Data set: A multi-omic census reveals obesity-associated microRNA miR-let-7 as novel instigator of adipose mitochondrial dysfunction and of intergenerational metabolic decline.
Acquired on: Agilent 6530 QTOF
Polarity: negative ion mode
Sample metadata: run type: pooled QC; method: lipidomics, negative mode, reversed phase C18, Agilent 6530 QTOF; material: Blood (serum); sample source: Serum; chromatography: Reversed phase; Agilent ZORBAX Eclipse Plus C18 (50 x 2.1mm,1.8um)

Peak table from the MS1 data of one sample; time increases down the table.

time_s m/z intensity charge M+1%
525 198.975 5.9e2 - -
525 1036.993 5.0e2 - -
525 879.038 4.5e2 - -
525 958.965 4.2e2 - -
525 757.009 4.0e2 - -
526 389.293 8.9e2 - -
526 155.029 8.8e2 - -
526 223.180 8.0e2 - -
526 301.009 7.1e2 - -
526 169.061 5.9e2 - -
526 203.103 4.9e2 - -
526 441.254 4.5e2 - -
526 367.353 4.3e2 - -
526 704.007 4.1e2 - -
526 613.008 8.8e2 - -
526 579.387 7.8e2 - -
526 730.648 7.4e2 - -
526 160.059 6.9e2 - -
526 397.222 6.0e2 - -
526 809.665 6.0e2 - -
526 777.005 5.9e2 - -
526 1177.778 4.4e2 - -
526 471.027 4.3e2 - -
526 129.977 4.3e2 - -
526 335.217 4.2e2 - -
526 194.080 3.9e2 - -
527 470.035 9.1e2 - -
527 867.011 7.3e2 - -
527 284.989 6.2e2 - -
527 695.663 5.4e2 - -
527 756.671 5.3e2 - -
527 403.123 5.3e2 - -
527 485.277 4.3e2 - -
527 955.014 4.2e2 - -
527 834.684 4.1e2 - -
527 422.133 1.4e3 - -
527 359.001 1.1e3 - -
527 511.347 8.3e2 - -
527 179.057 8.1e2 - -
527 195.081 7.4e2 - -
527 192.962 6.3e2 - -
527 134.048 5.5e2 - -
527 202.987 5.2e2 - -
527 643.221 4.4e2 - -
527 649.017 4.1e2 - -
527 197.963 8.5e2 - -
527 757.663 5.2e2 - -
527 319.227 5.1e2 - -
527 210.036 5.0e2 - -
527 373.197 4.3e2 - -
527 119.156 1.0e3 - -
527 438.967 8.0e2 - -
527 121.033 7.5e2 - -
527 240.980 6.5e2 - -
527 311.168 5.9e2 - -
527 731.008 5.8e2 - -
527 487.308 5.3e2 - -
527 478.992 5.2e2 - -
528 282.252 8.5e2 - -
528 669.012 6.7e2 - -
528 662.999 5.7e2 - -
528 396.984 5.2e2 - -
528 686.997 5.1e2 - -
528 675.021 4.6e2 - -
529 195.086 6.1e2 - -
529 142.117 4.8e2 - -
529 724.999 4.3e2 - -
529 908.995 4.2e2 - -
530 299.144 6.8e2 - -
530 383.177 6.7e2 - -
530 808.990 4.0e2 - -
530 448.994 1.3e3 - -
530 957.979 1.1e3 - -
530 695.004 9.8e2 - -
530 291.201 8.0e2 - -
530 340.130 7.1e2 - -
530 422.998 5.8e2 - -
530 128.034 5.7e2 - -
530 403.118 5.5e2 - -
530 389.027 5.4e2 - -
530 269.248 5.3e2 - -
530 319.232 4.8e2 - -
530 325.182 4.8e2 - -
531 223.140 1.4e3 - -
531 642.999 5.8e2 - -
531 859.011 4.8e2 - -
531 212.100 4.2e2 - -
531 367.357 4.0e2 - -
531 160.977 1.4e3 - -
531 182.989 6.0e2 - -
531 1037.013 5.4e2 - -
531 466.311 5.1e2 - -
531 464.135 4.4e2 - -
532 321.002 1.3e3 - -
532 233.028 6.6e2 - -
532 227.200 5.5e2 - -
532 475.209 4.9e2 - -
532 483.143 4.3e2 - -
532 174.001 9.1e2 - -
532 415.308 7.3e2 - -
532 161.044 5.1e2 - -
532 431.174 4.8e2 - -
532 377.099 4.4e2 - -
532 280.238 4.2e2 - -
532 96.969 3.9e2 - -
533 101.003 1.0e3 - -
533 403.004 1.0e3 - -
533 146.969 7.0e2 - -
533 806.995 6.3e2 - -
533 96.966 5.3e2 - -
533 859.004 4.7e2 - -
533 113.989 1.1e3 - -
533 159.079 8.9e2 - -
533 417.034 8.0e2 - -
533 192.961 5.6e2 - -
533 423.127 5.5e2 - -
533 401.141 4.7e2 - -
533 754.688 4.7e2 - -
533 949.008 4.6e2 - -
533 444.984 1.0e3 - -
533 567.006 7.9e2 - -
533 311.171 6.6e2 - -
533 297.243 5.9e2 - -
533 347.153 5.0e2 - -
533 242.065 4.8e2 - -
533 628.021 8.8e2 - -
533 982.999 7.7e2 - -
533 240.982 5.8e2 - -
533 710.024 5.5e2 - -
533 716.038 5.4e2 - -
533 1177.779 4.1e2 - -
534 797.038 8.6e2 - -
534 253.035 7.0e2 - -
534 352.214 6.8e2 - -
534 378.099 5.3e2 - -
534 848.982 4.9e2 - -
534 225.017 1.1e3 - -
534 142.118 5.8e2 - -
534 284.266 5.8e2 - -
534 764.712 5.8e2 - -
534 593.013 5.6e2 - -
534 239.000 5.6e2 - -
534 774.676 4.9e2 - -
534 688.990 4.5e2 - -
534 203.098 4.3e2 - -
534 160.976 9.8e2 - -
534 511.355 7.8e2 - -
534 375.175 7.8e2 - -
534 366.996 7.7e2 - -
534 303.002 6.1e2 - -
534 364.974 5.6e2 - -
534 690.993 5.4e2 - -
534 319.228 4.6e2 - -
534 367.359 4.4e2 - -
534 690.998 6.0e2 - -
534 744.997 5.5e2 - -
534 356.966 5.5e2 - -
534 772.998 4.8e2 - -
534 363.252 4.2e2 - -
534 704.005 4.2e2 - -
534 99.008 4.1e2 - -
535 447.028 9.4e2 - -
535 335.032 7.0e2 - -
535 606.984 4.6e2 - -
535 511.013 4.4e2 - -
535 792.027 4.3e2 - -
535 1079.980 5.8e2 - -
535 307.030 5.5e2 - -
535 362.982 1.3e3 - -
535 423.136 7.6e2 - -
535 777.013 6.3e2 - -
535 233.032 5.9e2 - -
535 768.997 5.1e2 - -
535 724.998 5.0e2 - -
535 474.401 4.8e2 - -
535 766.975 4.4e2 - -
535 852.690 6.9e2 - -
535 430.154 6.7e2 - -
535 898.672 6.5e2 - -
535 383.172 5.1e2 - -
535 675.019 4.5e2 - -
535 487.301 4.4e2 - -
535 540.001 4.1e2 - -
536 341.110 1.2e3 - -
536 567.009 7.6e2 - -
536 160.063 6.7e2 - -
536 397.227 6.5e2 - -
536 777.003 6.5e2 - -
536 158.938 5.6e2 - -
536 396.982 5.3e2 - -
536 379.089 4.9e2 - -
536 483.136 4.8e2 - -
536 254.218 4.7e2 - -
536 879.043 4.5e2 - -
536 612.316 4.0e2 - -
536 217.122 1.4e3 - -
536 283.029 1.2e3 - -
536 311.167 8.9e2 - -
536 523.002 8.2e2 - -
536 138.022 7.2e2 - -
536 478.985 6.9e2 - -
536 202.986 5.7e2 - -
536 792.858 5.4e2 - -
536 879.027 4.9e2 - -
536 129.977 4.7e2 - -
536 776.656 4.5e2 - -
536 1062.003 4.4e2 - -
536 403.128 4.4e2 - -
536 203.028 8.7e2 - -
536 297.083 8.4e2 - -
536 774.667 7.9e2 - -
536 217.160 7.4e2 - -
536 867.001 6.3e2 - -
536 179.060 6.0e2 - -
536 233.028 5.8e2 - -
536 325.187 5.4e2 - -
536 139.007 4.6e2 - -
536 363.248 4.3e2 - -
536 151.000 9.2e2 - -
536 526.993 7.6e2 - -
536 352.212 7.3e2 - -
536 1036.997 5.0e2 - -
536 908.999 4.7e2 - -
536 853.695 4.3e2 - -
536 663.022 4.1e2 - -
537 253.030 1.0e3 - -
537 220.997 9.3e2 - -
537 783.021 5.8e2 - -
537 560.990 5.3e2 - -
538 531.002 1.1e3 - -
538 546.018 7.8e2 - -
538 706.664 5.2e2 - -
538 348.966 5.0e2 - -
538 915.007 4.7e2 - -
539 113.073 1.4e3 - -
539 358.996 1.1e3 - -
539 113.100 8.5e2 - -
539 505.000 7.9e2 2 100
539 299.146 6.3e2 - -
539 832.998 5.4e2 - -
539 657.024 4.8e2 - -
539 308.001 4.3e2 - -
540 283.031 1.3e3 - -
540 309.173 1.1e3 - -
540 708.676 8.8e2 - -
540 269.245 6.2e2 - -
540 457.990 4.6e2 - -
540 511.010 4.5e2 - -
540 155.002 1.4e3 - -
540 335.033 9.4e2 - -
540 520.970 8.4e2 - -
540 307.028 8.1e2 - -
540 221.002 7.4e2 - -
540 725.680 6.7e2 - -
540 744.987 5.3e2 - -
540 180.972 5.2e2 - -
540 794.718 5.0e2 - -
540 860.986 4.6e2 - -
540 383.011 4.0e2 - -
540 99.005 3.9e2 - -
541 364.976 6.8e2 - -
541 769.701 5.9e2 - -
541 955.014 4.7e2 - -
541 448.999 1.2e3 - -
541 403.002 9.4e2 - -
541 593.019 5.6e2 - -
541 274.961 5.4e2 - -
541 227.203 5.0e2 - -
541 629.015 4.6e2 - -
542 223.140 1.3e3 - -
542 446.205 1.0e3 - -
542 389.291 9.3e2 - -
542 240.977 9.0e2 - -
542 768.705 7.1e2 - -
542 337.235 6.9e2 - -
542 415.306 6.6e2 - -
542 649.010 6.3e2 - -
542 786.003 4.2e2 - -
542 482.153 8.1e2 - -
542 478.990 6.4e2 - -
542 687.005 6.0e2 - -
542 311.171 4.8e2 - -
542 212.101 4.8e2 - -
542 808.979 4.0e2 - -
542 983.007 8.9e2 - -
542 174.004 7.2e2 - -
542 684.979 6.9e2 - -
542 240.100 6.6e2 - -
542 768.987 5.2e2 - -
542 826.993 5.1e2 - -
542 709.681 4.4e2 - -
542 362.985 9.7e2 - -
542 454.117 9.2e2 - -
542 365.028 9.1e2 - -
542 217.163 8.2e2 - -
542 238.995 6.7e2 - -
542 390.000 5.0e2 - -
542 581.026 4.1e2 - -
543 309.178 1.0e3 - -
543 219.004 1.0e3 - -
543 751.006 8.5e2 1 38
543 234.974 6.8e2 - -
543 833.011 6.7e2 - -
543 146.973 6.3e2 - -
543 690.989 5.6e2 - -
543 710.671 4.6e2 3 73
543 294.183 4.5e2 - -
543 282.970 4.0e2 - -
543 511.349 8.7e2 - -
543 602.975 7.4e2 - -
543 822.682 5.3e2 1 71
543 383.017 5.1e2 - -
543 792.022 4.8e2 - -
543 397.223 4.6e2 - -
543 411.019 4.6e2 - -
543 171.135 4.4e2 - -
543 457.995 4.1e2 - -
543 217.122 1.3e3 - -
543 119.156 1.1e3 - -
543 382.016 1.1e3 - -
543 277.187 6.4e2 - -
543 225.992 5.5e2 - -
543 472.005 4.8e2 - -
543 731.020 4.7e2 - -
543 297.243 4.4e2 - -
543 769.711 3.9e2 - -
544 291.199 1.4e3 - -
544 321.003 1.2e3 - -
544 197.049 1.2e3 - -
544 353.204 9.5e2 - -
544 197.961 7.2e2 - -
544 203.101 6.6e2 - -
544 142.120 5.7e2 - -
544 725.004 5.1e2 - -
544 773.001 4.1e2 - -
545 209.005 1.4e3 - -
545 280.979 1.3e3 - -
545 403.006 1.3e3 - -
545 277.183 9.3e2 - -
545 736.681 8.2e2 - -
545 423.135 8.2e2 - -
545 181.070 7.5e2 - -
545 499.169 7.3e2 - -
545 241.217 5.7e2 - -
545 481.165 5.0e2 - -
545 284.269 4.5e2 - -
545 269.246 4.1e2 - -
545 195.992 3.9e2 - -
545 202.030 6.8e2 - -
545 198.975 6.6e2 - -
545 179.062 6.2e2 - -
545 958.970 5.4e2 - -
546 174.002 8.9e2 - -
546 422.991 6.6e2 - -
546 806.991 5.7e2 - -
546 421.214 5.0e2 - -
546 792.994 4.9e2 - -
546 383.010 4.5e2 - -
546 374.018 4.5e2 - -
546 378.101 4.1e2 - -
546 269.092 9.0e2 - -
546 466.307 5.9e2 - -
546 282.974 5.2e2 - -
546 139.005 4.0e2 - -
546 301.005 6.7e2 - -
546 159.110 5.9e2 - -
546 739.009 4.3e2 - -
546 505.495 4.3e2 - -
546 737.682 4.2e2 - -
546 696.992 4.2e2 - -
546 115.039 4.1e2 - -
546 240.980 7.5e2 - -
546 867.006 7.3e2 - -
546 134.047 5.4e2 - -
546 772.989 5.4e2 - -
546 694.665 5.1e2 - -
546 686.997 5.1e2 - -
546 467.302 4.9e2 - -
547 197.963 9.3e2 - -
547 291.197 8.1e2 - -
547 401.135 7.3e2 - -
547 499.175 7.1e2 - -
547 182.990 6.6e2 - -
547 171.097 5.0e2 - -
549 956.977 8.5e2 - -
549 337.231 7.8e2 - -
549 397.227 6.0e2 - -
549 142.113 5.6e2 - -
549 269.241 4.9e2 - -
549 210.039 4.3e2 - -
549 347.150 3.9e2 - -
549 605.001 7.5e2 - -
549 364.974 6.1e2 - -
549 792.858 4.8e2 - -
549 307.998 4.7e2 - -
549 403.124 4.5e2 - -
549 818.993 4.0e2 - -
549 59.098 1.1e3 - -
549 523.007 8.1e2 - -
549 307.023 6.9e2 - -
